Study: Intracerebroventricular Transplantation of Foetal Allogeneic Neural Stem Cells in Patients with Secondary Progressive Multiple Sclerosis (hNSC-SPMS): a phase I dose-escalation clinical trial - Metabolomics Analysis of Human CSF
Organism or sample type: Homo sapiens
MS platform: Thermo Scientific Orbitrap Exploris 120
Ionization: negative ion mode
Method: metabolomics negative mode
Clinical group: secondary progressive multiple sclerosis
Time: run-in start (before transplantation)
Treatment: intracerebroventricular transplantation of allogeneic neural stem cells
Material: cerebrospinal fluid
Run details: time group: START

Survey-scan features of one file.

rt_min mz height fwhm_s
0.65 497.0928 8.2e5 5
0.65 70.9461 4.3e5 3
0.65 195.9760 3.0e5 3
0.65 149.0456 3.0e5 3
0.65 72.9431 2.9e5 4
0.65 87.9726 2.2e5 3
0.65 694.0016 2.0e5 2
0.65 170.8295 2.0e5 3
0.65 288.7784 1.8e5 3
0.65 307.1147 1.8e5 3
0.65 696.6633 1.6e5 2
0.65 692.6695 1.5e5 1
0.65 197.9732 1.5e5 3
0.65 197.0222 1.5e5 2
0.65 296.0381 1.4e5 1
0.65 874.0078 1.3e5 1
0.65 838.6711 1.3e5 2
0.65 125.9464 1.2e5 3
0.65 329.4826 1.1e5 2
0.65 185.0125 1.1e5 3
0.65 838.5031 1.1e5 2
0.65 123.9493 1.1e5 3
0.65 103.0037 1.0e5 4
0.65 498.3249 9.9e4 1
0.65 874.6727 9.8e4 2
0.65 353.0595 9.6e4 1
0.65 248.0235 9.4e4 3
0.65 872.6759 9.1e4 2
0.65 355.9842 9.0e4 2
0.65 784.0043 8.9e4 2
0.65 74.9402 8.2e4 1
0.65 254.0783 8.1e4 4
0.65 173.0455 8.0e4 1
0.65 501.0869 7.9e4 2
0.65 303.9796 7.7e4 2
0.65 261.0286 7.7e4 3
0.65 424.0746 7.6e4 2
0.65 676.9995 6.1e4 2
0.65 105.0194 1.1e6 2
0.65 571.1117 5.9e5 5
0.65 140.9759 5.7e5 3
0.65 645.1304 3.1e5 4
0.65 193.9790 2.8e5 3
0.65 365.2463 2.7e5 4
0.65 89.9697 2.0e5 3
0.65 80.9749 1.8e5 4
0.65 160.8421 1.2e5 2
0.65 82.9719 8.3e4 2
0.65 148.8638 1.2e6 1
0.65 204.8253 9.8e5 1
0.65 720.1497 8.4e4 3
0.66 262.7840 8.7e5 1
0.66 184.9443 5.5e5 1
0.66 182.9472 5.1e5 1
0.66 274.7921 1.2e6 1
0.66 332.7508 1.0e6 1
0.66 156.8778 5.4e5 1
0.67 192.9885 5.1e5 1
0.67 108.9020 3.8e5 1
0.67 80.9169 7.7e5 51
0.67 124.9914 5.7e5 5
0.68 200.9726 1.0e6 1
0.68 128.0353 6.8e5 1
0.68 205.0175 4.6e5 1
0.68 447.0473 4.1e5 1
0.68 772.9972 1.3e6 1
0.68 594.9755 1.1e6 1
0.68 431.0524 9.8e5 1
0.68 692.9907 9.0e5 1
0.68 358.9949 8.4e5 1
0.68 676.9786 7.9e5 1
0.68 276.9918 7.7e5 1
0.68 124.0016 4.9e5 1
0.68 267.0726 4.5e5 2
0.68 485.0239 4.4e5 1
0.68 542.9617 4.1e5 1
0.68 912.9549 3.9e5 1
0.68 484.9773 3.7e5 1
0.68 98.0248 3.0e5 3
0.68 186.0384 2.8e5 1
0.69 391.0710 1.2e6 1
0.69 177.0404 1.2e6 1
0.69 403.0834 1.1e6 1
0.69 309.0681 1.1e6 1
0.69 485.0033 1.0e6 1
0.69 349.0492 9.9e5 1
0.69 267.0463 8.8e5 1
0.69 325.1253 8.7e5 1
0.69 473.0742 8.1e5 1
0.69 320.9971 7.7e5 1
0.69 879.0450 7.5e5 1
0.69 555.0774 7.5e5 1
0.69 343.0622 7.0e5 1
0.69 200.0541 5.9e5 1
0.69 440.9981 5.8e5 4
0.69 213.0493 5.5e5 1
0.69 783.0260 5.4e5 1
0.69 118.0510 5.2e5 2
0.69 159.0299 5.0e5 1
0.69 320.9711 4.1e5 4
0.69 719.0834 3.8e5 1
0.69 687.0074 3.4e5 1
0.69 241.0929 2.4e5 1
0.69 695.0380 2.4e5 1
0.69 459.0586 2.0e5 1
0.69 130.0622 1.1e6 1
0.69 903.0059 6.1e5 3
0.69 211.0823 5.3e5 1
0.69 125.0245 3.1e5 1
0.69 806.9871 2.9e5 4
0.69 495.0562 2.6e5 1
0.69 317.0232 2.3e5 1
0.69 589.0716 2.3e5 1
0.69 425.0653 2.0e5 1
0.69 331.0501 1.8e5 2
0.69 297.1192 8.2e5 1
0.69 121.0507 6.4e5 1
0.69 157.1234 1.5e5 2
0.70 199.0588 1.3e6 1
0.70 112.9857 1.1e6 3
0.70 199.0379 1.3e6 1
0.70 419.0184 8.6e5 1
0.70 154.0622 6.7e5 2
0.70 444.0841 6.6e5 1
0.70 523.0017 6.2e5 2
0.70 165.0768 5.9e5 1
0.70 73.0295 4.3e5 3
0.70 184.0591 3.7e5 2
0.70 236.0653 3.1e5 2
0.71 191.0197 1.1e6 1
0.71 197.0431 9.9e5 1
0.71 194.9911 8.8e5 1
0.71 151.0262 7.4e5 1
0.71 353.0725 6.9e5 1
0.71 83.0138 6.8e5 1
0.71 157.0870 3.6e5 1
0.71 147.0299 2.2e5 1
0.71 754.9941 2.0e5 4
0.71 654.9620 1.9e5 2
0.71 672.9912 1.7e5 4
0.71 591.0249 1.3e6 7
0.71 164.0717 6.5e5 2
0.71 567.0272 5.8e5 3
0.71 467.0111 4.0e5 5
0.71 731.0333 3.5e5 2
0.71 577.0098 3.2e5 6
0.71 525.0166 2.2e5 4
0.71 167.0439 2.2e5 2
0.71 546.9623 1.8e5 7
0.71 100.9336 1.8e5 2
0.71 836.9978 1.7e5 3
0.71 616.4968 1.7e5 6
0.71 322.9680 1.7e5 2
0.71 468.9458 1.7e5 4
0.71 717.0180 1.7e5 2
0.71 480.9906 1.6e5 5
0.72 396.9716 1.1e6 7
0.72 248.9968 1.1e6 6
0.72 560.9780 1.1e6 8
0.72 478.9748 1.0e6 8
0.72 495.0061 9.7e5 6
0.72 668.9773 8.6e5 6
0.72 821.0028 8.3e5 6
0.72 153.0169 6.0e5 1
0.72 724.9845 5.8e5 3
0.72 246.0747 4.6e5 2
0.72 402.9742 4.1e5 2
0.72 750.9799 4.1e5 5
0.72 649.0295 3.9e5 6
0.72 860.9948 3.9e5 4
0.72 791.9820 3.5e5 4
0.72 764.9761 2.9e5 5
0.72 386.9429 2.8e5 5
0.72 755.9528 2.8e5 6
0.72 553.0116 2.6e5 4
0.72 822.9825 2.4e5 2
0.72 316.9844 2.4e5 3
0.72 74.9619 2.0e5 4
0.72 494.9952 2.0e5 8
0.72 854.9092 2.0e5 2
0.72 740.9792 1.9e5 2
0.72 240.0629 1.9e5 2
0.72 370.9924 1.9e5 3
0.72 658.9759 1.7e5 7
0.72 297.0471 1.6e5 3
0.72 657.4978 1.5e5 2
0.72 644.9742 1.2e5 2
0.72 385.0081 1.2e6 5
0.72 844.9639 9.1e5 6
0.72 75.0088 8.0e5 6
0.72 926.9670 7.8e5 4
0.72 642.9810 6.4e5 8
0.72 615.9923 6.3e5 6
0.72 600.9709 6.3e5 7
0.72 669.4792 3.4e5 6
0.72 584.9392 3.2e5 8
0.72 567.9857 2.9e5 1
0.72 649.9888 2.2e5 3
0.72 595.4915 2.1e5 4
0.72 490.9722 1.9e5 2
0.72 130.9442 1.7e5 2
0.72 832.9832 1.5e5 2
0.72 861.9170 1.5e5 5
0.72 443.0137 1.3e5 4
0.73 627.9758 1.3e6 6
0.73 303.0051 1.0e6 5
0.73 442.9926 8.3e5 7
0.73 721.9593 8.1e5 5
0.73 688.9733 6.9e5 6
0.73 778.9922 6.8e5 6
0.73 661.9695 5.2e5 5
0.73 950.9278 4.9e5 6
0.73 640.9643 4.5e5 6
0.73 666.9423 4.2e5 7
0.73 676.9924 3.7e5 2
0.73 796.9555 2.9e5 3
0.73 668.9369 2.7e5 4
0.73 734.4418 2.7e5 6
0.73 606.9986 2.1e5 7
0.73 594.9479 2.0e5 5
0.73 942.9404 1.8e5 3
0.73 674.4516 1.8e5 1
0.73 730.4766 1.5e5 2
0.73 802.9534 8.1e5 6
0.73 884.9564 7.1e5 6
0.73 681.9628 6.3e5 6
0.73 741.9558 6.1e5 5
0.73 685.9309 3.7e5 6
0.73 673.0279 3.0e5 4
0.73 702.9710 2.7e5 3
0.73 751.4820 2.0e5 2
0.73 662.4716 1.9e5 4
0.73 572.9755 1.8e5 5
0.73 585.9651 1.6e5 4
0.73 902.9205 1.3e5 2
0.74 143.0212 1.1e6 8
0.74 84.9907 9.2e5 8
0.74 709.9788 5.4e5 3
0.74 628.4775 4.7e5 4
0.74 729.9752 3.8e5 3
0.74 729.9464 3.3e5 5
0.74 770.9477 3.1e5 6
0.74 966.9594 3.0e5 6
0.74 587.9798 2.7e5 6
0.74 788.9374 2.2e5 6
0.74 607.9731 2.1e5 5
0.74 706.9343 2.0e5 4
0.74 221.0019 1.9e5 3
0.74 554.4900 1.6e5 3
0.74 139.0377 1.3e5 2
0.74 166.9938 1.1e6 8
0.74 579.9664 5.6e5 6
0.74 533.9863 3.4e5 6
0.74 816.4451 2.5e5 5
0.74 626.9666 1.9e5 5
0.74 256.2363 1.5e5 1
0.74 288.9894 1.3e5 2
0.74 538.9648 3.4e5 6
0.74 278.9865 2.9e5 8
0.74 830.9484 2.7e5 6
0.74 183.0137 1.6e5 2
0.75 565.9689 1.1e6 6
0.75 493.9939 6.6e5 7
0.75 635.9909 4.5e5 5
0.75 708.9407 3.6e5 5
0.75 697.9952 3.5e5 5
0.75 787.9278 3.0e5 6
0.75 754.9734 2.5e5 8
0.75 716.8994 2.0e5 5
0.75 549.0142 1.5e5 2
0.75 619.9562 1.5e5 1
0.75 636.4928 1.3e5 3
0.75 905.9355 1.0e5 2
0.75 606.9705 1.2e6 6
0.75 524.9956 4.7e5 7
0.75 640.4579 4.0e5 6
0.75 722.4612 3.3e5 4
0.75 512.9866 2.5e5 6
0.75 517.9575 2.3e5 6
0.75 369.9801 2.1e5 6
0.75 672.4349 2.0e5 6
0.75 737.9624 1.7e5 6
0.75 818.9001 1.6e5 5
0.75 859.9002 1.5e5 4
0.76 557.9534 1.1e6 5
0.76 91.0221 9.3e5 6
0.76 720.9503 8.8e5 6
0.76 569.9339 5.6e5 5
0.76 553.9881 5.4e5 6
0.76 518.9673 5.4e5 8
0.76 436.9642 4.5e5 7
0.76 635.9632 4.3e5 4
0.76 724.9153 4.2e5 4
0.76 726.9322 4.0e5 3
0.76 827.9229 4.0e5 6
0.76 662.9085 3.7e5 6
0.76 120.0316 3.4e5 101
0.76 754.4380 2.5e5 4
0.76 599.9340 2.2e5 5
0.76 847.9197 2.2e5 5
0.76 576.9518 1.8e5 8
0.76 908.8595 1.5e5 1
0.76 701.9580 1.5e5 2
0.76 545.9727 1.1e6 6
0.76 360.9895 7.5e5 7
0.76 504.9711 7.1e5 5
0.76 594.9898 4.9e5 6
0.76 632.9490 4.8e5 6
0.76 765.9167 4.0e5 4
0.76 594.9613 3.3e5 6
0.76 550.9465 3.1e5 7
0.76 623.9224 3.1e5 4
0.76 676.9640 3.1e5 7
0.76 565.9402 3.0e5 5
0.76 558.4550 2.8e5 6
0.76 713.4363 2.4e5 4
0.76 525.4688 2.2e5 4
0.76 524.9386 2.1e5 6
0.76 860.9376 2.0e5 6
0.76 701.9325 1.9e5 2
0.76 852.8929 1.8e5 3
0.76 580.4682 1.7e5 2
0.76 640.9353 1.6e5 2
0.76 876.9407 1.6e5 4
0.76 627.4398 1.5e5 4
0.76 828.4251 1.4e5 1
0.76 572.9586 1.3e5 3
0.76 591.9708 1.3e5 4
0.77 638.9472 1.1e6 6
0.77 704.9192 1.0e6 6
0.77 692.9384 9.2e5 4
0.77 651.9371 7.6e5 6
0.77 610.9355 6.9e5 4
0.77 671.9333 6.9e5 5
0.77 577.9495 6.8e5 6
0.77 733.9402 6.4e5 6
0.77 712.9346 6.0e5 5
0.77 744.9117 4.6e5 5
0.77 673.9500 4.0e5 6
0.77 607.4722 3.9e5 5
0.77 672.9706 3.9e5 7
0.77 329.9877 3.8e5 7
0.77 748.9455 3.7e5 6
0.77 599.4565 3.4e5 5
0.77 749.9429 3.3e5 5
0.77 660.4543 2.9e5 6
0.77 778.9348 2.8e5 6
0.77 736.9243 2.6e5 5
0.77 631.4332 2.5e5 4
0.77 585.9361 2.5e5 2
0.77 696.9598 2.2e5 5
0.77 855.9106 1.8e5 3
0.77 660.9310 1.6e5 6
0.77 936.9111 1.5e5 2
0.77 696.9890 1.3e6 6
0.77 647.9718 1.0e6 6
0.77 826.9146 5.0e5 6
0.77 548.9570 4.9e5 7
0.77 753.9362 4.9e5 5
0.77 803.9606 4.1e5 6
0.77 648.4735 3.8e5 6
0.77 712.9632 3.5e5 7
0.77 835.9111 3.0e5 3
0.77 720.9212 3.0e5 5
0.77 548.9286 2.9e5 5
0.77 679.9202 2.8e5 4
0.77 664.9250 2.7e5 5
0.77 627.9346 2.5e5 5
0.77 823.9593 2.0e5 5
0.77 772.9064 1.8e5 5
0.77 576.9977 1.8e5 2
0.77 773.9046 1.7e5 5
0.77 705.4209 1.7e5 4
0.77 475.9501 1.7e5 5
0.77 559.4624 1.7e5 4
0.77 697.9117 1.6e5 4
0.77 715.4529 1.5e5 2
0.77 568.0097 1.4e5 3
0.77 894.9014 1.3e5 4
0.78 786.9220 1.0e6 6
0.78 659.9525 9.2e5 6
0.78 868.9250 7.8e5 6
0.78 524.9674 6.8e5 5
0.78 536.9479 4.8e5 6
0.78 591.9472 4.4e5 5
0.78 587.4760 4.1e5 6
0.78 908.9177 3.6e5 6
0.78 700.9258 3.3e5 5
0.78 603.9276 3.2e5 5
0.78 835.9391 2.9e5 3
0.78 808.9351 2.8e5 4
0.78 775.4432 2.5e5 5
0.78 888.9213 2.2e5 4
0.78 850.8749 2.0e5 5
0.78 842.8880 1.9e5 4
0.78 712.9061 1.7e5 5
0.78 799.9100 1.7e5 3
0.78 552.9905 1.7e5 4
0.78 428.9769 1.7e5 8
0.78 681.9371 1.6e5 3
